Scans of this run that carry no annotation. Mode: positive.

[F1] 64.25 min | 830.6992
(184.0175) 100.0 | (689.7152) 91.7 | (813.7598) 28.5 | (771.6785) 19.3 | (549.5162) 15.0 | (573.5269) 12.1 | (559.5749) 10.3 | (575.5924) 8.1 | (705.6365) 8.0 | (668.8139) 7.7 | (812.7834) 7.6 | (533.5330) 7.1 | (535.4977) 6.4 | (545.4894) 6.3

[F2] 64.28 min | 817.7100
(184.0284) 100.0 | (800.7332) 82.9 | (496.4500) 81.1 | (550.5326) 71.7 | (495.4520) 57.3 | (549.5085) 32.4 | (799.6758) 28.1 | (759.6768) 23.9 | (758.6355) 18.2 | (544.5468) 15.6 | (572.4908) 13.2 | (632.6102) 12.3 | (600.5138) 11.3 | (287.2634) 10.0

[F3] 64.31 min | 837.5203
(463.4805) 100.0 | (445.4843) 56.0 | (778.6833) 20.3 | (652.5988) 13.2 | (339.9925) 11.9 | (820.5800) 9.4 | (565.5706) 6.9 | (563.5562) 6.7 | (777.7300) 6.4 | (537.5538) 4.9 | (564.5685) 4.9 | (184.0109) 3.9 | (577.5633) 3.9 | (819.8911) 3.4

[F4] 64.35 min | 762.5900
(184.0300) 100.0 | (577.5613) 46.0 | (185.0079) 22.1 | (186.0379) 8.4 | (621.5787) 4.0 | (744.8580) 3.0 | (745.7320) 2.5

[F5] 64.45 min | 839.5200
(463.4999) 100.0 | (445.5126) 71.8 | (447.5275) 66.3 | (780.7498) 39.5 | (779.7249) 37.4 | (822.8167) 37.1 | (564.7791) 33.1 | (654.7504) 29.1 | (565.6960) 17.9 | (340.0386) 17.7 | (822.0409) 17.1 | (580.6299) 10.8 | (342.0493) 10.0 | (551.5720) 10.0

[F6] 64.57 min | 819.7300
(548.5023) 100.0 | (802.7686) 61.7 | (547.5121) 46.7 | (522.4930) 44.1 | (574.5415) 43.2 | (520.4843) 32.4 | (576.5548) 25.2 | (521.4941) 24.0 | (602.5882) 23.4 | (519.4464) 20.0 | (573.5176) 15.7 | (463.2484) 14.0 | (575.5198) 9.8 | (784.7370) 8.4

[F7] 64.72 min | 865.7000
(197.0806) 100.0 | (865.6959) 87.2 | (198.0839) 36.9 | (682.6449) 10.9 | (199.0852) 6.6 | (289.0858) 5.7 | (109.1014) 5.5 | (834.6750) 4.2 | (184.0722) 3.8 | (463.2117) 3.7 | (509.2034) 3.7 | (95.0852) 3.6 | (149.1326) 3.5 | (146.9825) 3.4

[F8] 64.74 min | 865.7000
(806.6980) 100.0 | (783.6852) 37.9 | (847.6942) 36.5 | (197.0258) 34.5 | (833.6644) 28.7 | (780.5615) 26.7 | (198.0872) 19.1 | (509.2698) 17.2 | (463.3129) 16.6 | (566.5846) 15.1 | (848.6506) 13.4 | (834.6697) 12.3 | (769.6566) 11.1 | (592.5746) 10.7

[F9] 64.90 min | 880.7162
(821.6912) 100.0 | (579.5829) 31.6 | (535.5012) 28.8 | (863.6594) 27.7 | (605.7019) 17.9 | (607.7134) 17.3 | (621.6417) 15.1 | (793.5518) 11.3 | (184.0375) 6.9 | (581.6365) 6.1 | (286.9298) 5.2 | (580.5529) 4.8 | (623.5591) 4.0 | (795.6321) 3.8

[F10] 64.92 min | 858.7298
(184.0208) 100.0 | (841.7673) 21.0 | (717.7205) 17.2 | (282.9722) 10.9 | (840.8907) 8.7 | (561.6003) 8.0 | (599.5454) 7.6 | (673.6343) 5.3 | (577.6016) 4.9 | (799.5488) 4.8 | (771.5448) 4.6 | (536.4988) 3.6 | (535.5562) 3.3 | (601.6489) 3.3

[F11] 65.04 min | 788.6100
(183.9911) 100.0 | (603.5373) 44.8 | (729.5157) 6.2 | (647.6770) 5.0 | (770.7260) 4.6 | (184.9911) 4.4 | (771.6638) 3.3 | (745.5637) 3.0

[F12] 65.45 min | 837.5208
(463.4915) 100.0 | (778.6545) 97.9 | (652.5690) 71.4 | (445.4589) 67.3 | (565.5536) 49.6 | (563.5615) 43.4 | (537.5806) 32.6 | (564.5390) 32.2 | (777.6137) 30.2 | (819.8436) 24.7 | (566.6302) 24.0 | (551.5462) 21.2 | (577.6433) 21.2 | (538.6641) 20.2

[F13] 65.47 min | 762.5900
(184.0309) 100.0 | (577.5766) 43.4 | (185.0280) 25.8 | (186.1042) 10.0 | (744.7689) 3.8 | (621.6232) 3.4 | (378.3658) 2.3

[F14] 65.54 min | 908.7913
(891.7963) 100.0 | (589.5687) 63.2 | (563.5569) 49.7 | (633.6295) 47.3 | (579.5828) 29.5 | (609.5664) 22.6 | (561.5928) 21.5 | (649.6694) 17.7 | (607.5295) 16.4 | (623.6003) 15.8 | (648.5684) 13.6 | (635.5792) 11.5 | (575.6536) 10.6 | (637.6805) 10.3

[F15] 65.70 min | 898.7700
(881.8018) 100.0 | (551.5294) 21.1 | (550.5320) 20.3 | (577.5543) 20.2 | (599.5557) 16.3 | (576.5548) 16.1 | (653.5833) 13.0 | (598.5464) 11.6 | (625.5515) 11.2 | (627.6466) 9.7 | (549.5237) 8.2 | (626.5661) 7.3 | (652.5735) 7.1 | (863.7949) 6.0

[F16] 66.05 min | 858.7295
(577.5878) 100.0 | (841.8024) 92.4 | (184.0420) 81.2 | (585.5439) 29.2 | (563.5765) 27.9 | (573.5834) 21.4 | (561.5459) 20.7 | (559.5368) 20.6 | (587.5715) 20.2 | (823.8216) 19.2 | (589.5898) 17.9 | (601.5623) 17.0 | (549.5389) 16.6 | (603.5926) 15.7

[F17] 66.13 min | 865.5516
(491.5266) 100.0 | (473.5173) 70.9 | (848.5408) 14.4 | (339.9771) 12.3 | (847.4509) 7.4 | (806.7946) 6.9 | (509.1268) 5.7 | (783.6336) 4.8 | (463.3250) 3.0 | (492.1734) 2.6 | (375.4439) 2.3 | (780.6791) 2.0

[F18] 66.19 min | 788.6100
(184.0523) 100.0 | (603.5851) 45.2 | (729.5665) 7.7 | (185.0532) 4.7 | (647.6333) 4.3 | (771.5677) 4.1 | (770.5662) 3.7 | (745.6001) 3.3 | (531.6243) 2.1

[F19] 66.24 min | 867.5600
(493.5373) 100.0 | (491.5381) 83.5 | (782.6368) 81.6 | (475.5446) 69.0 | (492.5483) 61.2 | (473.5069) 49.5 | (474.5162) 31.6 | (850.6315) 27.4 | (808.7183) 24.1 | (340.0618) 16.7 | (807.7897) 15.9 | (849.7507) 12.5 | (341.9905) 8.5 | (585.6259) 7.2

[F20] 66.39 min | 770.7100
(525.5436) 100.0 | (524.5220) 77.3 | (497.4917) 67.9 | (496.4825) 66.1 | (553.5714) 27.3 | (495.4840) 21.6 | (523.5297) 21.0 | (552.5460) 16.2 | (711.5900) 14.1 | (629.6147) 13.4 | (184.0426) 12.4 | (753.7007) 6.5 | (459.2438) 5.9 | (727.6259) 5.2

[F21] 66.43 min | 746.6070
(184.0380) 100.0 | (605.5988) 46.6 | (703.5180) 13.0 | (728.8404) 3.7 | (729.6337) 2.7

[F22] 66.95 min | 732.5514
(184.0046) 100.0 | (714.4773) 9.5 | (715.6097) 4.4 | (591.5360) 4.2

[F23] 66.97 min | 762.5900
(184.0253) 100.0 | (577.5659) 33.6 | (185.0226) 22.7 | (186.0312) 8.0 | (744.8339) 5.7 | (621.6055) 3.8 | (745.7424) 2.6 | (491.4427) 2.5 | (378.3456) 2.4

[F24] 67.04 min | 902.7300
(646.5195) 100.0 | (574.5015) 43.8 | (645.5283) 41.0 | (603.5621) 38.9 | (573.5128) 24.7 | (885.9056) 13.2 | (351.1888) 13.1 | (618.4910) 10.3 | (674.5772) 7.5 | (352.2289) 6.9 | (624.5259) 6.8 | (552.6146) 5.8 | (551.5510) 4.6 | (647.1451) 4.3

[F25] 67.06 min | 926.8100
(909.8414) 100.0 | (627.5653) 17.8 | (605.5836) 17.1 | (604.5644) 15.6 | (626.5824) 13.7 | (579.5816) 13.4 | (653.5753) 12.9 | (578.5576) 10.4 | (577.5529) 9.7 | (652.5967) 7.8 | (603.5603) 7.6 | (891.8335) 6.2 | (671.5023) 5.8 | (576.5586) 5.7

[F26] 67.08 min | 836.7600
(563.5446) 100.0 | (565.5380) 87.8 | (564.5365) 65.3 | (551.5411) 60.7 | (537.5210) 54.2 | (651.5988) 47.1 | (562.5438) 44.4 | (550.5402) 40.6 | (577.5615) 40.2 | (579.5718) 38.0 | (536.5197) 34.7 | (819.8137) 32.8 | (549.5884) 32.7 | (578.5771) 27.6

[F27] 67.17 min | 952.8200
(935.8654) 100.0 | (653.6024) 36.6 | (652.5971) 29.1 | (604.6017) 24.4 | (605.5928) 24.1 | (603.6005) 9.5 | (651.6113) 7.5 | (917.8580) 6.5 | (936.6597) 3.3 | (935.1978) 3.3 | (313.1912) 2.1 | (340.3434) 2.1

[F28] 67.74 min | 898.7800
(881.8452) 100.0 | (625.5959) 61.6 | (577.5781) 60.5 | (551.5648) 50.8 | (597.5246) 9.7 | (313.2799) 9.6 | (599.5823) 8.7 | (627.5960) 6.6 | (863.8227) 5.4 | (653.5776) 4.3 | (287.2293) 4.2 | (579.6315) 3.2 | (269.2057) 2.3 | (295.2078) 2.3

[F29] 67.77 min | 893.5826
(519.5765) 100.0 | (501.5596) 77.2 | (339.9666) 12.1 | (876.6238) 8.0 | (611.5178) 5.5 | (875.9445) 4.6 | (875.0589) 3.8 | (565.4659) 3.0 | (636.5560) 3.0 | (625.6500) 2.6 | (610.5174) 2.2 | (375.4006) 2.1 | (518.5701) 2.0

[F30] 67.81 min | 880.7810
(184.0736) 100.0 | (599.4943) 69.3 | (603.5250) 54.4 | (624.5083) 52.4 | (313.2526) 48.8 | (551.5061) 38.5 | (555.2352) 36.2 | (432.1815) 32.7 | (276.3138) 32.5 | (297.0004) 31.1 | (166.9247) 28.4 | (133.1106) 27.8 | (365.3927) 26.4

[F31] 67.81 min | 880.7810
(598.5630) 100.0 | (624.5703) 96.3 | (599.5480) 79.3 | (625.5719) 76.7 | (536.5650) 72.3 | (864.8346) 72.1 | (600.5560) 69.2 | (597.5455) 46.9 | (535.5534) 46.8 | (623.6658) 41.3 | (601.5670) 38.0 | (626.5908) 25.8 | (610.5979) 17.5 | (551.5302) 17.3

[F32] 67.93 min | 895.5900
(521.6055) 100.0 | (612.5845) 78.4 | (503.5963) 76.3 | (519.5672) 74.7 | (520.6141) 57.6 | (501.5916) 56.2 | (502.5655) 41.4 | (611.6048) 37.3 | (613.6142) 31.8 | (878.7198) 30.8 | (626.6660) 29.7 | (810.7331) 20.7 | (625.5901) 18.6 | (877.7909) 17.8

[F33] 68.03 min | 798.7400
(525.5044) 100.0 | (524.5340) 94.3 | (553.5527) 70.1 | (552.5618) 54.9 | (523.5484) 26.8 | (551.5631) 13.2 | (496.4960) 6.9 | (497.5604) 6.2 | (526.1354) 3.6 | (459.2582) 3.0 | (581.5826) 2.7 | (460.3431) 2.7 | (495.5100) 2.2 | (580.6114) 2.1

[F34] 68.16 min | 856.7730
(839.8121) 100.0 | (509.5229) 74.0 | (611.5681) 33.1 | (597.5221) 11.2 | (599.5198) 10.8 | (535.5221) 7.5 | (601.5756) 4.5 | (598.5168) 3.4 | (573.5236) 3.1 | (583.5858) 2.5 | (313.1729) 2.4 | (183.9973) 2.4

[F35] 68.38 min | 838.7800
(565.5760) 100.0 | (564.5908) 75.7 | (539.5607) 37.5 | (538.5431) 37.4 | (579.5762) 35.7 | (552.5638) 33.3 | (553.5632) 32.8 | (578.5886) 27.8 | (551.5593) 25.4 | (563.5770) 20.7 | (593.6163) 20.7 | (821.8385) 19.2 | (537.5526) 18.6 | (550.5468) 14.7

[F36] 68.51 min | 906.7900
(650.5916) 100.0 | (649.5591) 64.5 | (606.6093) 33.2 | (600.6452) 29.8 | (574.5425) 28.8 | (624.5952) 26.0 | (889.8167) 22.0 | (605.6838) 21.7 | (607.5932) 21.5 | (623.6039) 21.0 | (573.5249) 18.5 | (622.5381) 15.5 | (621.5122) 12.9 | (599.5709) 12.1

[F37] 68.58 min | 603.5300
(265.2227) 100.0 | (321.2742) 24.0 | (339.2882) 22.4 | (247.2100) 19.9 | (529.5453) 18.5 | (135.0244) 6.4 | (149.0589) 6.3 | (163.1079) 4.4 | (547.5322) 4.4 | (151.0925) 3.7 | (165.1074) 3.4 | (341.3039) 3.3 | (303.2457) 2.5 | (177.0959) 2.5

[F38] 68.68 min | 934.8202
(652.6813) 100.0 | (917.9614) 87.1 | (651.6313) 84.6 | (589.7212) 64.8 | (650.6860) 43.1 | (674.6002) 35.1 | (649.5973) 34.4 | (630.7234) 28.1 | (629.6480) 24.8 | (626.7383) 24.3 | (648.5945) 20.8 | (287.0882) 20.0 | (624.6377) 19.6 | (635.6383) 17.3

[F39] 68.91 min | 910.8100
(650.5574) 100.0 | (626.5612) 59.4 | (628.5446) 55.4 | (627.5608) 52.2 | (580.5983) 38.5 | (892.9471) 36.3 | (654.6800) 31.8 | (282.9989) 23.5 | (579.6135) 20.6 | (649.6168) 17.6 | (625.5722) 15.5 | (313.2380) 15.3 | (606.7101) 13.6 | (314.2803) 13.4

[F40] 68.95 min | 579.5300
(266.2345) 100.0 | (239.2185) 79.1 | (265.2418) 78.4 | (267.2404) 58.3 | (240.2162) 50.1 | (248.2473) 31.6 | (322.2813) 22.7 | (247.2332) 20.7 | (314.2471) 16.6 | (321.2869) 15.8 | (241.2226) 14.5 | (137.0815) 14.0 | (504.5750) 13.2 | (151.1008) 12.8

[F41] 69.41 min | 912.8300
(628.5828) 100.0 | (894.8618) 84.8 | (895.8349) 61.2 | (652.5853) 48.8 | (630.5840) 34.9 | (627.6432) 34.2 | (656.6877) 22.0 | (282.9699) 18.6 | (606.7105) 17.4 | (591.6323) 14.6 | (655.6531) 13.7 | (554.5134) 10.9 | (565.6266) 10.3 | (629.5799) 10.0

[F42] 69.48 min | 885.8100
(868.8611) 100.0 | (538.5487) 30.7 | (537.5469) 22.6 | (612.5899) 15.6 | (601.5586) 14.6 | (867.8466) 9.2 | (564.5711) 7.4 | (611.6137) 7.4 | (629.6695) 7.2 | (885.8111) 6.8 | (626.5741) 6.6 | (603.5750) 6.5 | (563.5731) 5.0 | (628.5562) 4.9

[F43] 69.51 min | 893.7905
(563.5703) 100.0 | (611.5813) 46.5 | (651.5770) 24.9 | (593.6017) 20.7 | (313.2343) 16.8 | (594.5883) 16.8 | (653.6200) 16.1 | (592.5751) 13.3 | (875.8447) 9.4 | (876.8332) 9.2 | (619.5892) 7.7 | (579.5550) 7.5 | (606.6108) 6.8 | (605.5963) 6.7

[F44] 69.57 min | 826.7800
(553.5315) 100.0 | (552.5599) 87.9 | (551.5764) 25.0 | (581.5776) 13.9 | (524.5229) 13.8 | (525.5309) 13.2 | (580.5876) 10.2 | (523.5201) 4.6 | (554.1778) 4.3 | (579.5749) 2.6

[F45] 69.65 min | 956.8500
(939.8837) 100.0 | (606.6108) 22.7 | (655.6123) 21.8 | (607.6239) 18.6 | (657.6437) 15.8 | (654.6396) 12.6 | (656.6210) 12.5 | (605.7067) 6.1 | (922.0014) 4.5 | (653.6864) 3.5 | (673.6125) 3.1 | (629.6259) 2.9 | (316.2682) 2.6 | (683.6483) 2.5

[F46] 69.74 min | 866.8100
(593.6050) 100.0 | (592.5977) 83.2 | (579.5872) 70.4 | (567.5758) 56.7 | (578.5583) 53.3 | (566.5857) 51.4 | (565.5671) 45.5 | (564.5495) 28.7 | (552.5568) 22.8 | (849.8569) 21.9 | (591.6172) 18.9 | (553.5687) 18.0 | (577.5902) 15.0 | (581.5827) 13.3

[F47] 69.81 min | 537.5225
(520.2897) 100.0 | (281.2492) 77.6 | (504.2039) 33.6 | (521.2419) 29.1 | (282.1281) 23.9 | (297.3458) 19.4 | (155.1264) 18.6 | (308.2919) 17.8 | (263.3302) 17.5 | (307.3641) 15.1 | (141.0907) 13.7 | (123.1365) 9.8 | (505.2571) 9.2 | (169.1300) 9.1

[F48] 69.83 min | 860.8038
(184.0730) 100.0 | (283.0187) 32.9 | (185.0774) 14.1 | (236.0308) 7.3 | (95.0849) 6.0 | (135.1153) 5.5 | (749.1821) 5.3 | (120.9646) 4.7 | (366.8716) 4.6 | (328.8098) 4.6 | (796.6977) 4.1 | (322.6617) 4.1 | (103.9053) 4.1 | (225.0898) 4.0

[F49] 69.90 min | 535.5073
(307.3053) 100.0 | (519.0510) 83.3 | (281.1745) 79.0 | (289.2537) 59.2 | (255.2667) 38.0 | (503.1429) 33.8 | (225.2064) 33.6 | (237.2076) 29.5 | (517.4954) 29.4 | (219.1588) 27.1 | (135.0557) 22.4 | (295.3354) 21.9 | (149.0795) 20.1 | (263.2941) 19.2

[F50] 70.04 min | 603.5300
(265.2242) 100.0 | (339.2918) 24.6 | (321.2586) 21.3 | (247.2005) 21.2 | (529.5342) 18.3 | (135.0396) 7.1 | (149.0907) 6.5 | (341.2889) 5.3 | (163.0771) 4.3 | (151.1598) 4.1 | (547.6236) 3.8 | (165.0973) 3.5 | (323.3283) 2.7 | (585.5594) 2.6

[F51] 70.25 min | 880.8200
(607.5871) 100.0 | (579.5852) 88.8 | (606.6249) 80.3 | (578.5856) 70.5 | (581.5897) 51.1 | (580.5984) 46.1 | (605.6534) 20.6 | (577.6009) 20.2 | (553.5667) 18.1 | (863.8503) 17.6 | (552.5672) 16.3 | (551.5537) 7.4 | (635.6499) 4.4 | (608.3124) 3.7

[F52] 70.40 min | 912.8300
(628.6218) 100.0 | (629.6132) 85.8 | (630.6199) 70.8 | (652.7524) 62.2 | (895.9033) 54.3 | (627.6177) 53.9 | (626.6723) 33.8 | (283.0483) 19.5 | (607.7023) 17.6 | (894.9493) 15.8 | (563.6584) 14.4 | (608.6330) 14.2 | (651.8516) 14.0 | (654.6434) 11.5

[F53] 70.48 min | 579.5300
(239.2014) 100.0 | (267.2518) 68.9 | (266.2578) 26.1 | (265.2336) 22.0 | (249.2397) 15.0 | (137.0773) 14.5 | (240.2117) 12.3 | (123.0705) 11.4 | (151.0966) 9.5 | (221.2176) 8.9 | (165.1086) 8.6 | (247.2371) 5.5 | (313.2674) 5.4 | (248.2510) 5.3

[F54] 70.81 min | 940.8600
(923.9016) 100.0 | (922.8840) 52.8 | (655.9413) 31.0 | (656.6403) 23.5 | (593.6940) 22.6 | (613.6633) 14.5 | (641.6100) 11.8 | (579.5944) 11.6 | (580.6644) 11.6 | (591.7042) 11.2 | (686.1286) 11.0 | (592.6463) 10.9 | (628.6463) 10.7 | (684.7861) 10.2

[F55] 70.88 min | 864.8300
(591.5859) 100.0 | (565.6277) 85.9 | (577.5793) 64.7 | (563.6478) 44.1 | (847.9114) 41.4 | (579.5533) 29.2 | (564.5787) 19.3 | (590.6934) 16.9 | (593.5955) 14.4 | (846.8056) 11.1 | (551.6075) 10.3 | (605.6313) 10.0 | (578.5437) 8.4 | (782.6730) 6.8

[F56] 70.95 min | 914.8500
(914.8615) 100.0 | (897.9227) 72.9 | (896.8666) 53.5 | (630.6170) 40.2 | (629.7424) 25.1 | (654.7028) 19.1 | (631.6570) 13.7 | (658.6503) 12.5 | (659.5339) 12.3 | (608.7090) 11.7 | (587.6630) 11.7 | (283.0156) 10.9 | (566.6331) 10.2 | (632.7349) 9.4

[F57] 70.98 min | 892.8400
(591.5926) 100.0 | (605.5965) 62.0 | (619.6125) 55.8 | (593.6038) 44.7 | (579.5806) 34.4 | (577.5845) 14.5 | (565.5644) 13.7 | (875.8304) 13.0 | (551.5366) 7.7 | (563.5698) 5.4 | (607.6193) 4.9 | (633.6495) 4.1 | (647.6734) 2.8 | (606.2747) 2.1

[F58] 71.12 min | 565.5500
(309.3087) 100.0 | (281.2586) 74.3 | (308.3022) 60.4 | (547.6025) 44.6 | (253.2404) 41.9 | (291.3316) 39.4 | (239.2352) 35.5 | (548.5279) 35.3 | (155.1849) 31.9 | (297.2607) 30.5 | (290.3254) 27.5 | (225.2590) 25.9 | (141.1341) 24.6 | (307.2543) 24.4

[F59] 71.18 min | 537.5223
(281.2242) 100.0 | (520.2345) 54.8 | (225.2823) 42.4 | (297.3226) 26.5 | (155.1180) 24.7 | (519.3618) 24.4 | (263.3051) 22.3 | (504.1951) 17.3 | (239.2083) 17.2 | (141.1097) 16.9 | (521.1694) 13.5 | (169.1407) 13.3 | (127.1236) 12.4 | (183.2022) 11.8

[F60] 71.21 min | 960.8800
(661.6661) 100.0 | (660.6738) 82.1 | (943.9433) 71.8 | (604.5913) 41.3 | (605.6047) 39.5 | (633.7302) 25.2 | (659.6630) 24.6 | (632.6322) 23.4 | (687.6577) 18.0 | (689.7098) 16.8 | (578.6685) 15.5 | (603.5974) 12.0 | (677.6677) 11.4 | (688.8033) 11.1

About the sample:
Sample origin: Homo sapiens
Instrument: LTQ Orbitrap Velos
Preparation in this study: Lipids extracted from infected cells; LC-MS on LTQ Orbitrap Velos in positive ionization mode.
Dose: MOI 5
Material: cells
Treatment: mock infection
Time: 12 h post-infection
Strain: 2B4
Method: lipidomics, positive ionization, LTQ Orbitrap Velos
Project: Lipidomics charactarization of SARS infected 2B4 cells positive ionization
